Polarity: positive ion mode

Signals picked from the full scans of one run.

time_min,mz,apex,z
17.54,713.593,2.4e1,-
17.54,754.648,2.1e1,-
17.54,480.423,1.6e1,-
17.55,694.616,5.5e1,-
17.55,574.485,5.5e1,-
17.55,554.521,5.0e1,-
17.55,510.465,4.2e1,-
17.55,549.466,3.8e1,-
17.55,587.472,3.3e1,-
17.55,747.648,2.6e1,-
17.55,573.471,2.6e1,-
17.55,546.459,3.7e1,-
17.56,554.512,4.8e1,-
17.56,581.528,4.5e1,-
17.56,338.320,4.4e1,-
17.56,548.466,4.3e1,-
17.56,696.615,4.1e1,-
17.56,182.187,4.1e1,-
17.56,802.707,2.9e1,-
17.56,539.480,2.9e1,-
17.56,691.639,2.5e1,-
17.57,682.587,5.1e1,-
17.57,668.574,4.9e1,-
17.57,631.526,4.6e1,-
17.57,563.492,4.3e1,-
17.57,659.555,4.2e1,-
17.57,512.477,3.5e1,-
17.57,738.611,2.3e1,-
17.58,708.633,5.4e1,-
17.58,593.526,5.1e1,-
17.58,522.461,4.8e1,-
17.58,536.468,4.1e1,-
17.58,520.436,2.4e1,-
17.59,197.970,2.0e1,-
17.59,494.435,1.9e1,-
17.59,576.877,1.8e1,-
17.59,501.824,1.5e1,-
17.60,128.144,4.8e1,-
17.60,629.514,4.1e1,-
17.60,169.165,3.7e1,-
17.60,229.132,3.4e1,-
17.60,124.092,1.5e1,-
17.60,630.712,1.3e1,-
17.61,654.538,3.6e1,-
17.61,462.828,2.4e1,-
17.61,653.626,2.1e1,-
17.61,642.527,4.1e1,-
17.61,686.601,4.0e1,-
17.62,102.132,5.2e1,-
17.62,441.274,5.1e1,-
17.62,735.730,2.9e1,-
17.62,215.115,2.7e1,-
17.62,510.455,2.7e1,-
17.63,522.454,2.8e1,-
17.64,441.264,5.2e1,-
17.64,666.757,3.7e1,-
17.64,679.602,3.5e1,-
17.64,670.543,3.0e1,-
17.64,304.958,1.8e1,-
17.65,696.604,4.9e1,-
17.65,1221.610,4.4e1,-
17.65,1006.664,3.1e1,-
17.65,782.118,2.0e1,-
17.66,870.693,5.4e1,1
17.66,682.581,4.2e1,-
17.66,574.492,3.9e1,-
17.66,1149.653,3.2e1,-
17.66,598.783,2.3e1,-
17.66,1043.699,2.3e1,-
17.66,217.095,1.8e1,-
17.66,938.665,4.9e1,1
17.66,661.577,4.6e1,-
17.66,622.373,4.0e1,-
17.66,1142.636,3.6e1,-
17.67,710.618,4.4e1,-
17.67,600.505,4.0e1,-
17.67,698.592,3.8e1,-
17.67,413.251,3.4e1,-
17.67,909.708,2.7e1,-
17.67,510.464,2.4e1,-
17.68,537.869,5.6e1,-
17.68,1246.632,4.5e1,-
17.68,1222.635,3.3e1,-
17.68,567.855,2.8e1,-
17.68,544.433,2.3e1,-
17.68,839.754,2.1e1,-
17.68,446.856,2.0e1,-
17.69,273.155,3.9e1,-
17.69,823.427,3.2e1,-
17.69,294.931,2.2e1,-
17.70,877.772,5.6e1,-
17.70,645.557,4.8e1,-
17.70,1074.656,4.2e1,-
17.70,945.750,4.2e1,-
17.70,841.715,3.2e1,-
17.70,1038.582,1.9e1,-
17.71,716.610,4.9e1,-
17.71,1178.670,4.9e1,-
17.71,617.518,4.7e1,-
17.71,758.645,3.0e1,-
17.71,539.488,2.8e1,-
17.72,605.521,5.6e1,-
17.72,548.478,3.8e1,-
17.72,530.797,3.3e1,-
17.72,1149.676,3.2e1,-
17.72,242.917,3.1e1,-
17.72,431.893,3.1e1,-
17.72,512.472,2.7e1,-
17.72,812.718,2.1e1,-
17.72,647.566,5.2e1,-
17.72,708.641,5.0e1,-
17.72,689.603,3.6e1,-
17.72,1217.664,3.4e1,-
17.72,1052.713,1.7e1,-
17.73,809.782,5.5e1,-
17.73,401.915,5.2e1,-
17.73,637.590,5.0e1,-
17.73,524.465,3.9e1,-
17.73,586.480,3.7e1,-
17.73,670.560,3.5e1,-
17.73,534.459,3.5e1,-
17.73,1045.660,2.9e1,-
17.73,975.719,1.8e1,-
17.73,509.454,1.6e1,-
17.73,442.281,1.5e1,-
17.74,651.590,4.5e1,-
17.74,666.738,4.2e1,-
17.74,703.631,3.6e1,-
17.74,1006.667,3.5e1,-
17.74,572.464,2.7e1,-
17.74,597.566,2.6e1,-
17.74,1181.617,1.7e1,-
17.75,690.610,5.6e1,-
17.75,591.507,5.0e1,-
17.75,684.583,4.6e1,-
17.75,642.549,4.5e1,-
17.75,938.685,4.4e1,-
17.75,524.477,4.1e1,-
17.75,536.470,3.6e1,-
17.75,671.553,3.1e1,-
17.75,498.465,2.2e1,-
17.76,576.497,5.6e1,-
17.76,601.494,4.6e1,-
17.76,657.541,4.2e1,-
17.76,413.242,3.8e1,-
17.76,691.625,3.6e1,-
17.76,677.615,3.5e1,-
17.76,537.470,3.4e1,-
17.76,533.428,2.6e1,-
17.77,593.534,5.5e1,-
17.77,643.524,5.4e1,-
17.77,609.551,5.1e1,-
17.77,615.508,4.0e1,-
17.77,326.865,3.0e1,-
17.77,520.436,2.8e1,-
17.77,556.546,2.7e1,-
17.77,602.512,5.5e1,-
17.77,614.511,5.3e1,-
17.77,577.497,5.1e1,-
17.77,587.473,3.8e1,-
17.77,549.472,3.8e1,-
17.77,573.455,3.1e1,-
17.77,1278.577,2.6e1,-
17.78,574.483,4.5e1,-
17.78,583.551,4.0e1,-
17.78,338.323,3.0e1,-
17.79,672.564,5.4e1,-
17.80,661.568,4.1e1,-
17.83,375.766,5.3e1,-
17.83,430.706,1.9e1,-
17.84,124.960,3.1e1,-
17.84,125.963,3.0e1,-
17.86,163.989,2.2e1,-
17.87,158.004,2.4e1,-
17.88,287.875,2.7e1,-
17.88,339.795,2.4e1,-
17.88,217.859,3.8e1,-
17.88,546.598,2.0e1,-
17.88,139.468,1.8e1,-
17.88,442.700,1.5e1,-
17.88,518.621,1.2e1,-
17.89,425.735,5.4e1,-
17.89,212.881,4.1e1,-
17.89,312.795,3.7e1,-
17.89,174.958,3.1e1,-
17.89,355.820,2.4e1,-
17.89,133.931,2.2e1,-
17.90,131.930,2.7e1,-
17.90,230.883,1.8e1,-
17.90,371.806,1.7e1,-
17.90,362.763,1.5e1,-
17.90,580.621,9.1e0,-
17.91,125.969,3.2e1,-
17.91,463.677,1.4e1,-
17.91,698.501,8.1e0,-
17.92,262.848,2.7e1,-
17.92,167.982,1.2e1,-
17.92,294.859,9.6e0,-
17.93,275.879,5.0e1,-
17.93,145.937,4.1e1,-
17.93,387.785,1.5e1,-
17.94,131.976,3.5e1,-
17.94,126.965,3.1e1,-
17.94,449.770,1.3e1,-
17.94,377.772,9.1e0,-
17.95,405.762,2.3e1,-
17.95,236.939,2.0e1,-
17.95,153.000,2.0e1,-
17.96,110.522,2.9e1,-
17.96,155.982,2.2e1,-
17.96,127.969,1.4e1,-
17.96,122.971,1.2e1,-
17.96,438.730,8.1e0,-
17.96,295.825,7.1e0,-
17.97,144.985,2.9e1,-
17.97,293.839,2.7e1,-
17.98,210.920,5.6e1,-
17.98,117.938,2.5e1,-
17.98,127.459,1.7e1,-
17.98,547.680,1.0e1,-
17.99,350.848,4.4e1,1
17.99,125.966,1.3e1,-
17.99,531.639,1.0e1,-
17.99,232.945,1.0e1,-
17.99,269.884,8.6e0,-
17.99,103.963,7.1e0,-
17.99,161.460,6.1e0,-
18.00,115.970,4.4e1,-
18.00,309.826,3.5e1,-
18.00,246.857,2.6e1,-
18.00,133.973,2.4e1,-
18.00,129.959,1.4e1,-
18.00,166.441,8.1e0,-
18.00,524.669,6.1e0,-
18.01,185.959,5.3e1,-
18.01,305.856,4.4e1,-
18.01,140.959,2.1e1,-
18.01,270.875,2.0e1,-
18.01,537.665,1.3e1,-
18.02,386.800,3.4e1,-
18.02,146.975,1.9e1,-
18.02,445.717,1.4e1,-
18.02,345.810,1.2e1,-
18.02,184.921,9.1e0,-
18.03,241.878,5.2e1,-
18.03,139.971,4.6e1,-
18.03,249.378,2.4e1,-
18.03,472.745,1.2e1,-
18.03,176.970,9.1e0,-
18.04,223.901,2.5e1,-
18.05,287.878,3.5e1,-
18.05,183.979,1.3e1,-
18.05,410.744,2.3e1,-
18.05,652.595,1.5e1,-
18.05,277.851,1.1e1,-
18.05,574.610,9.1e0,-
18.06,414.716,5.5e1,-
18.06,165.445,4.7e1,-
18.06,156.964,2.6e1,-
18.06,110.521,2.3e1,-
18.06,125.473,1.9e1,-
18.06,136.465,1.1e1,-
18.07,412.738,2.3e1,-
18.07,562.607,1.2e1,-
18.07,104.964,9.1e0,-
18.07,203.395,8.1e0,-
18.08,131.972,2.8e1,-
18.09,117.937,2.6e1,-
18.09,149.957,2.4e1,-
18.10,310.834,5.0e1,-
18.10,194.921,1.1e1,-
18.10,145.932,4.2e1,-
18.10,500.716,1.4e1,-
18.10,299.907,8.8e0,-
18.11,165.449,4.7e1,-
18.11,109.027,1.1e1,-
18.12,169.978,2.5e1,-
18.12,201.006,9.1e0,-
18.13,563.596,7.1e0,-
18.14,131.930,7.8e0,-
18.15,165.447,4.1e1,-
18.15,385.797,2.9e1,-
18.15,415.723,1.9e1,-
18.15,308.855,9.3e0,-
18.15,206.429,7.1e0,-
18.16,160.972,1.3e1,-
18.16,129.955,9.1e0,-
18.16,124.959,9.1e0,-
18.17,234.942,4.8e1,-
18.17,144.935,2.0e1,-
18.17,276.893,1.9e1,-
18.17,236.940,1.5e1,-
18.17,134.474,1.2e1,-
18.17,155.980,1.2e1,-
18.17,138.992,1.0e1,-
18.18,180.987,1.2e1,-
18.18,158.001,9.5e0,-
18.18,560.633,6.1e0,-
18.19,287.876,5.0e1,-
18.19,111.024,4.7e1,-
18.19,263.851,3.2e1,-
18.20,159.969,5.4e1,-
18.20,171.995,1.8e1,-
18.20,105.966,1.1e1,-
18.20,100.937,1.0e1,-
18.20,109.021,8.1e0,-
18.21,303.867,2.1e1,-
18.21,144.984,1.3e1,-
18.21,100.512,1.3e1,-
18.21,112.018,1.3e1,-
18.21,498.652,4.7e0,-
18.22,191.926,1.3e1,-
18.22,131.975,1.0e1,-
18.22,186.421,6.1e0,-
18.22,200.994,5.1e0,-
18.23,338.828,4.7e1,-
18.23,129.962,1.3e1,-
18.23,203.408,7.1e0,-
18.24,244.856,1.9e1,-
18.24,210.917,1.6e1,-
18.24,108.968,9.1e0,-
18.25,305.864,3.2e1,-
18.25,295.837,1.3e1,-
18.26,408.754,3.7e1,-
18.26,412.738,1.9e1,-
18.26,406.766,1.2e1,-
18.27,574.603,7.1e0,-
18.27,310.838,3.5e1,-
18.27,244.861,2.0e1,-
18.27,100.932,6.2e0,-
18.27,187.959,6.1e0,-
18.28,101.970,8.3e0,-
18.28,100.015,5.1e0,-
18.29,410.741,1.7e1,-
18.29,275.877,1.5e1,-
18.29,124.956,6.1e0,-
18.29,482.697,4.3e0,-
18.30,111.023,3.0e1,-
18.30,276.887,1.8e1,-
18.30,291.843,1.7e1,-
18.30,155.977,6.1e0,-
18.31,414.724,3.3e1,-
18.31,126.968,1.4e1,-
18.32,100.515,1.4e1,-
18.32,137.966,1.3e1,-
18.32,144.987,8.1e0,-
18.32,416.752,6.1e0,-
18.32,143.960,4.8e1,-
18.32,342.812,5.1e0,-
18.33,118.948,3.1e1,-
18.33,117.936,2.8e1,-
18.34,119.957,7.2e0,-
18.36,163.937,1.7e1,-
18.37,363.774,1.4e1,-
18.37,242.884,7.1e0,-
18.38,261.851,1.1e1,-
18.38,158.002,6.5e0,-
18.38,140.994,1.4e1,-
18.39,107.951,1.1e1,-
18.40,146.942,2.2e1,-
18.40,299.861,9.5e0,-
18.40,260.877,9.1e0,-
18.41,263.854,2.7e1,-
18.41,334.846,1.3e1,-
18.43,100.939,1.8e1,-
18.43,287.882,2.0e1,-
18.43,303.866,1.2e1,-
18.45,145.933,3.7e1,-
18.45,263.859,2.9e1,-
18.46,305.874,7.1e0,-
18.46,158.008,6.5e0,-
18.46,247.853,5.1e0,-
18.46,340.833,4.3e0,-
18.47,108.966,8.7e0,-
18.47,116.966,6.6e0,-
18.48,310.826,1.7e1,-
18.48,144.940,9.7e0,-
18.49,111.033,1.1e1,-
18.49,101.048,4.1e0,-
18.50,408.765,2.1e1,-
18.50,338.832,2.0e1,-
18.52,124.960,5.1e0,-
18.54,140.999,1.2e1,-
18.54,415.727,8.1e0,-
18.54,130.015,5.1e0,-
18.54,182.978,2.4e1,-
18.54,112.967,1.8e1,-
18.54,259.884,1.2e1,-
18.54,303.868,1.1e1,-
18.54,139.023,1.0e1,-
18.55,142.963,4.5e1,-
18.56,139.963,3.3e1,-
18.56,154.968,1.5e1,-
18.57,107.956,1.8e1,-
18.57,235.854,1.2e1,-
18.57,334.853,1.0e1,-
18.59,146.939,2.5e1,-
18.60,100.937,2.3e1,-
18.61,156.968,6.1e0,-
18.61,108.963,4.2e0,-
